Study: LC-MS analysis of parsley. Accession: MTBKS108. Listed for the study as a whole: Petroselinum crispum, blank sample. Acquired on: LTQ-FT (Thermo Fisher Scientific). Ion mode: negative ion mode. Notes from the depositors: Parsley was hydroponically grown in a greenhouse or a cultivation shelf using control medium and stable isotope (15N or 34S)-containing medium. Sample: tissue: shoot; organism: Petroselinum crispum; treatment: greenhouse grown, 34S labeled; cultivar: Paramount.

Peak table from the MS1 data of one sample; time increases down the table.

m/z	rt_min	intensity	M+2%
526.2085	49.78	2.5e4	-
1381.2431	49.78	2.1e4	-
613.9100	49.78	2.1e4	-
384.1386	49.78	2.0e4	-
480.4427	49.78	2.0e4	-
480.4520	49.78	2.0e4	-
690.6419	49.78	2.0e4	-
1105.0075	49.78	1.8e4	-
552.5149	49.78	1.7e4	-
1443.2973	49.82	5.3e4	-
661.2720	49.82	2.6e4	-
692.1432	49.82	2.5e4	-
511.2404	49.82	1.8e4	-
607.1581	49.86	3.4e4	-
1385.7942	49.86	3.2e4	-
581.5836	49.86	2.9e4	-
1247.2996	49.86	2.7e4	-
613.8936	49.86	2.5e4	-
147.0318	49.86	2.4e4	-
526.1937	49.86	2.4e4	-
650.0029	49.86	2.3e4	-
690.6288	49.86	1.8e4	-
649.3083	49.86	1.6e4	-
480.4369	49.86	1.6e4	-
565.2148	49.90	7.6e4	-
731.0942	49.90	6.1e4	-
421.2085	49.90	5.0e4	-
521.2249	49.90	3.6e4	-
729.0981	49.90	2.5e4	-
833.1195	49.90	1.8e4	-
1067.2444	49.94	1.8e4	-
552.5207	49.94	1.6e4	-
1193.3592	49.97	3.6e4	25
650.0237	49.97	2.6e4	-
1399.3439	49.97	2.2e4	-
757.1238	49.97	1.8e4	-
1435.8212	49.97	1.7e4	-
1071.3590	49.97	1.7e4	-
491.2140	50.00	8.9e4	-
413.2186	50.00	6.2e4	-
993.2900	50.00	4.4e4	-
699.1683	50.00	3.1e4	-
1107.3574	50.00	2.9e4	-
1097.4092	50.00	2.8e4	21
1313.3450	50.00	1.9e4	-
1024.2426	50.00	1.6e4	-
709.1992	50.03	8.6e4	8
607.2042	50.03	5.1e4	-
545.1312	50.03	2.8e4	-
681.1580	50.03	2.6e4	-
905.4399	50.03	2.1e4	-
933.2680	50.03	1.7e4	-
526.2023	50.07	2.4e4	-
613.9011	50.07	1.9e4	-
736.6747	50.07	1.6e4	-
777.2249	50.10	4.4e4	-
767.4104	50.10	3.4e4	-
453.1045	50.10	2.4e4	-
651.1478	50.13	6.1e4	-
1299.2931	50.13	5.3e4	-
563.1414	50.13	4.3e4	-
607.3345	50.13	2.3e4	-
689.1728	50.16	6.0e4	10
593.2821	50.16	4.0e4	-
547.2770	50.16	1.9e4	-
480.4597	50.16	1.9e4	-
1127.3843	50.19	3.1e4	26
591.1727	50.19	2.9e4	-
1005.4771	50.19	2.2e4	-
526.2219	50.19	2.0e4	-
915.4460	50.23	6.5e4	17
941.4615	50.23	2.5e4	-
689.3030	50.23	2.0e4	-
445.2085	50.26	3.0e4	-
1203.3643	50.26	1.9e4	-
1117.3633	50.26	1.8e4	-
489.1046	50.26	1.6e4	-
565.3238	50.30	4.0e4	-
1093.3423	50.30	2.9e4	-
1117.5453	50.30	2.6e4	22
1179.3428	50.30	2.4e4	-
519.3183	50.30	2.2e4	-
443.1929	50.33	5.7e4	-
607.1674	50.33	5.1e4	-
653.1728	50.37	6.9e4	-
999.2998	50.37	6.3e4	13
1343.3195	50.37	3.5e4	28
1257.3191	50.37	2.1e4	-
681.3707	50.40	8.7e4	-
633.1834	50.40	4.8e4	-
951.1959	50.40	2.2e4	-
965.3315	50.43	8.2e4	15
961.3000	50.43	4.9e4	-
1125.2742	50.43	4.9e4	24
703.2826	50.43	4.1e4	-
994.1959	50.43	2.1e4	-
973.2268	50.43	2.1e4	-
613.2510	50.46	3.1e4	-
581.6199	50.46	3.0e4	-
753.3921	50.46	2.7e4	-
552.5371	50.46	1.8e4	-
625.3082	50.46	1.8e4	-
1197.2601	50.50	8.0e4	22
1009.3209	50.50	3.9e4	-
1097.4086	50.50	2.7e4	-
613.9278	50.50	2.3e4	-
690.6656	50.50	2.1e4	-
736.7113	50.50	2.0e4	-
1051.2007	50.50	1.9e4	-
481.1723	50.54	5.7e4	-
1071.3214	50.54	4.9e4	26
1360.2831	50.54	4.8e4	-
373.1873	50.54	2.4e4	-
1210.2477	50.54	1.7e4	-
939.3149	50.57	7.4e4	19
1403.2832	50.57	5.7e4	-
421.2086	50.57	3.5e4	-
842.6756	50.57	2.5e4	-
650.0440	50.57	2.4e4	-
991.2173	50.57	2.3e4	-
1000.2852	50.57	2.1e4	-
1207.2809	50.57	1.8e4	-
1144.2282	50.60	5.4e4	-
269.0429	50.60	4.2e4	-
689.1733	50.60	2.9e4	-
581.6290	50.60	2.9e4	-
526.2358	50.60	2.9e4	-
699.1782	50.60	2.7e4	-
613.9378	50.60	2.6e4	-
1101.2242	50.60	2.5e4	-
885.1746	50.60	2.2e4	-
480.4741	50.60	2.2e4	-
269.0487	50.60	1.7e4	-
1418.2865	50.60	1.6e4	-
311.0565	50.64	8.2e4	-
739.1889	50.64	2.4e4	-
1210.7513	50.64	2.1e4	-
480.4664	50.64	2.0e4	-
697.1628	50.64	1.8e4	-
615.0763	50.64	1.7e4	-
1093.2471	50.68	4.5e4	18
975.3157	50.68	4.2e4	-
581.6109	50.68	2.9e4	-
526.2215	50.68	2.9e4	-
650.0328	50.68	2.6e4	-
736.7002	50.68	1.8e4	-
963.3162	50.72	3.0e4	-
953.3306	50.72	2.8e4	-
842.1736	50.72	2.7e4	-
617.1518	50.72	2.5e4	-
531.1515	50.72	2.3e4	-
1019.2689	50.76	6.1e4	15
581.5992	50.76	2.1e4	-
481.2297	50.76	1.8e4	-
611.2564	50.79	4.1e4	-
1033.2834	50.79	3.7e4	-
957.2319	50.79	2.2e4	-
526.2048	50.79	1.7e4	-
515.1776	50.82	8.8e4	-
975.2427	50.82	2.7e4	-
526.2122	50.82	2.1e4	-
1097.3727	50.85	4.5e4	16
705.2038	50.85	4.1e4	-
949.3936	50.85	1.8e4	-
1001.4462	50.85	1.6e4	-
509.2246	50.88	8.2e4	-
761.2302	50.88	4.3e4	-
413.1458	50.88	2.2e4	-
905.3680	50.88	1.6e4	-
661.2715	50.91	2.8e4	-
1019.3414	50.95	3.6e4	16
597.1831	50.99	4.7e4	-
423.2241	50.99	1.9e4	-
679.3552	51.03	3.0e4	-
443.1928	51.06	5.4e4	-
650.0303	51.06	1.7e4	-
1003.4622	51.06	1.7e4	-
991.3108	51.14	4.5e4	-
1253.2856	51.14	2.9e4	21
569.1882	51.14	2.6e4	-
1313.2693	51.14	2.3e4	32
587.1413	51.14	2.0e4	-
1065.1719	51.14	1.8e4	26
1283.2957	51.17	5.9e4	25
1227.2687	51.17	2.8e4	23
953.3309	51.17	2.3e4	-
931.2528	51.17	2.1e4	-
839.3923	51.17	1.9e4	-
1198.2620	51.21	7.2e4	-
481.2297	51.21	5.0e4	-
435.2242	51.21	3.7e4	-
284.0330	51.21	3.2e4	-
1183.3749	51.21	3.1e4	-
1121.2771	51.21	2.7e4	-
883.2308	51.21	2.0e4	-
526.2027	51.21	1.8e4	-
581.5900	51.21	1.8e4	-
633.1833	51.24	5.5e4	-
1225.2904	51.24	4.5e4	-
983.3426	51.24	3.5e4	-
621.1831	51.24	1.8e4	-
1223.3848	51.28	5.3e4	29
761.2306	51.31	4.3e4	7
695.3499	51.31	1.9e4	-
691.2622	51.31	1.9e4	-
651.3237	51.38	8.7e4	7
772.2096	51.38	2.4e4	-
551.3446	51.38	1.9e4	-
613.2507	51.42	9.7e4	4
511.1465	51.42	4.3e4	-
533.2246	51.42	4.3e4	-
691.1516	51.42	2.1e4	-
1125.3307	51.46	1.8e4	-
1021.2629	51.49	2.9e4	18
466.1989	51.49	2.0e4	-
526.2143	51.49	1.7e4	-
423.2241	51.53	5.9e4	-
469.2296	51.53	4.6e4	-
971.3420	51.53	4.1e4	20
547.1463	51.57	7.4e4	-
593.1518	51.57	6.0e4	-
1095.2610	51.57	5.6e4	-
767.3709	51.57	3.7e4	11
699.2509	51.57	2.3e4	-
537.1257	51.57	2.2e4	-
1139.3105	51.60	8.2e4	22
651.1563	51.60	2.4e4	-
647.2924	51.60	2.1e4	-
1019.3412	51.63	2.9e4	-
733.1986	51.63	2.6e4	-
969.2322	51.63	2.3e4	17
1183.3933	51.63	1.7e4	18
579.3029	51.67	2.7e4	-
769.1621	51.67	2.7e4	-
1109.3004	51.67	2.0e4	-
993.2897	51.70	4.0e4	10
1121.2784	51.70	3.1e4	22
593.2089	51.70	2.2e4	-
1033.3408	51.70	2.1e4	-
849.2466	51.74	4.0e4	11
883.2304	51.77	6.5e4	14
651.1475	51.77	2.0e4	-
805.3306	51.77	2.0e4	-
959.2466	51.77	1.7e4	-
397.1508	51.81	8.3e4	-
811.2092	51.81	4.9e4	10
989.2577	51.81	4.1e4	17
797.2301	51.81	3.0e4	14
763.2460	51.81	2.6e4	-
883.2877	51.81	2.5e4	9
1091.2894	51.81	2.3e4	22
441.1407	51.81	2.2e4	-
443.1564	51.81	1.8e4	-
413.1457	51.89	5.3e4	-
575.2717	51.89	2.7e4	-
889.3714	51.92	4.9e4	9
905.3663	51.95	1.6e4	-
995.3407	51.99	7.8e4	15
693.2777	51.99	2.0e4	-
585.2194	52.03	2.5e4	-
695.3501	52.03	2.0e4	-
1097.3731	52.07	3.9e4	-
647.1986	52.14	3.6e4	-
483.2008	52.14	2.3e4	27
941.4607	52.17	7.8e4	14
1099.3893	52.17	4.6e4	23
510.2198	52.17	2.6e4	-
526.2238	52.17	2.0e4	-
1095.4311	52.17	1.8e4	34
650.0383	52.17	1.8e4	-
1139.3850	52.21	6.4e4	21
1153.2700	52.21	4.3e4	22
813.3767	52.21	3.8e4	-
749.1719	52.21	2.5e4	-
577.2875	52.21	2.4e4	-
635.2564	52.21	2.2e4	-
933.4707	52.21	2.1e4	-
587.1414	52.25	7.3e4	-
1297.3129	52.25	6.1e4	31
1355.3552	52.25	5.5e4	30
751.2120	52.25	3.7e4	15
526.2299	52.25	2.4e4	-
581.6182	52.25	2.2e4	-
717.2040	52.25	2.1e4	-
650.0482	52.25	1.9e4	-
613.9341	52.25	1.7e4	-
480.4725	52.25	1.6e4	-
577.2148	52.28	4.3e4	-
533.2247	52.28	3.1e4	-
917.4613	52.28	2.5e4	-
661.1779	52.28	2.5e4	-
1173.4266	52.31	7.4e4	20
1115.3836	52.31	3.0e4	-
971.3413	52.34	2.4e4	-
291.1817	52.34	1.6e4	-
797.2300	52.37	7.3e4	11
669.1469	52.37	3.0e4	-
610.1622	52.37	2.6e4	-
1073.3740	52.37	1.9e4	-
1043.2321	52.41	4.3e4	18
1117.4001	52.45	1.7e4	-
1241.2852	52.48	1.8e4	29
353.1608	52.52	2.3e4	-
1343.3177	52.52	2.0e4	26
1413.3962	52.52	1.8e4	36
941.2725	52.56	5.5e4	19
1387.3443	52.56	4.1e4	30
789.2831	52.56	2.2e4	73
1141.4002	52.59	3.9e4	22
1091.3262	52.59	3.7e4	15
849.2471	52.59	2.5e4	-
835.2673	52.59	1.8e4	-
397.1508	52.59	1.7e4	-
581.6180	52.59	1.6e4	-
353.1609	52.63	6.3e4	-
845.3819	52.63	4.1e4	-
795.3082	52.63	1.8e4	-
1207.2795	52.67	7.2e4	20
819.2143	52.67	5.3e4	12
559.1464	52.67	5.0e4	-
603.1360	52.72	6.6e4	-
527.2440	52.72	1.8e4	-
663.1567	52.75	6.0e4	8
581.1414	52.75	4.7e4	-
709.1620	52.75	3.5e4	-
529.2397	52.75	2.8e4	-
713.3028	52.75	2.4e4	-
969.2316	52.75	1.9e4	-
699.2505	52.79	4.6e4	-
383.1352	52.79	2.6e4	-
781.1983	52.83	5.7e4	12
681.1675	52.83	1.7e4	-
577.2873	52.87	3.5e4	-
747.2146	52.87	2.2e4	-
583.1675	52.87	1.7e4	-
687.2868	52.91	5.2e4	-
509.2247	52.91	1.9e4	-
567.1724	52.96	4.6e4	-
553.2146	52.96	3.1e4	-
639.1359	53.00	8.7e4	5
607.1672	53.00	1.9e4	-
779.2040	53.04	5.8e4	-
919.2885	53.04	1.9e4	-
531.1813	53.08	6.9e4	4
721.1624	53.08	3.5e4	-
471.1301	53.12	3.6e4	-
737.2299	53.12	2.5e4	-
661.2712	53.12	2.0e4	-
685.3808	53.16	2.4e4	-
635.1621	53.20	8.5e4	6
625.1566	53.20	2.1e4	-
681.1675	53.20	2.0e4	-
803.2401	53.20	1.6e4	-
423.2241	53.24	2.0e4	-
781.2196	53.28	6.6e4	9
749.2300	53.28	2.1e4	6
1085.3148	53.32	2.5e4	18
653.3388	53.36	4.5e4	-
381.1195	53.36	4.1e4	-
863.3345	53.36	3.3e4	12
781.1989	53.36	1.9e4	-
873.3396	53.40	2.9e4	-
631.2414	53.44	2.4e4	-
449.2759	53.48	9.5e4	-
719.2193	53.48	2.3e4	-
883.2300	53.57	7.3e4	13
775.3029	53.57	7.0e4	9
1027.2722	53.57	3.7e4	17
993.3613	53.57	1.9e4	-
849.2466	53.61	4.5e4	11
1267.3016	53.77	4.7e4	26
771.3809	53.77	2.8e4	-
969.2309	53.86	9.6e4	12
1057.3779	53.86	1.7e4	-
469.2294	53.90	8.1e4	-
1041.4187	53.90	1.9e4	-
573.2559	53.94	4.4e4	-
685.3805	53.98	3.9e4	6
631.1671	53.98	3.3e4	-
481.2295	54.02	2.6e4	-
997.2989	54.02	1.9e4	20
537.1617	54.07	9.3e4	2
471.1301	54.07	3.1e4	-
1117.5439	54.11	3.0e4	17
775.3030	54.11	2.2e4	-
863.3342	54.15	8.8e4	12
921.3199	54.15	2.5e4	16
803.2040	54.19	5.4e4	7
995.4135	54.19	2.1e4	15
795.1778	54.23	5.8e4	8
573.1257	54.23	4.5e4	-
739.3396	54.23	4.4e4	7
877.2774	54.23	4.3e4	12
617.2623	54.23	3.1e4	-
529.1359	54.23	2.6e4	-
721.1777	54.23	2.6e4	-
813.2250	54.27	2.0e4	-
751.1886	54.27	2.0e4	-
1307.3106	54.27	1.9e4	-
635.1623	54.27	1.8e4	-
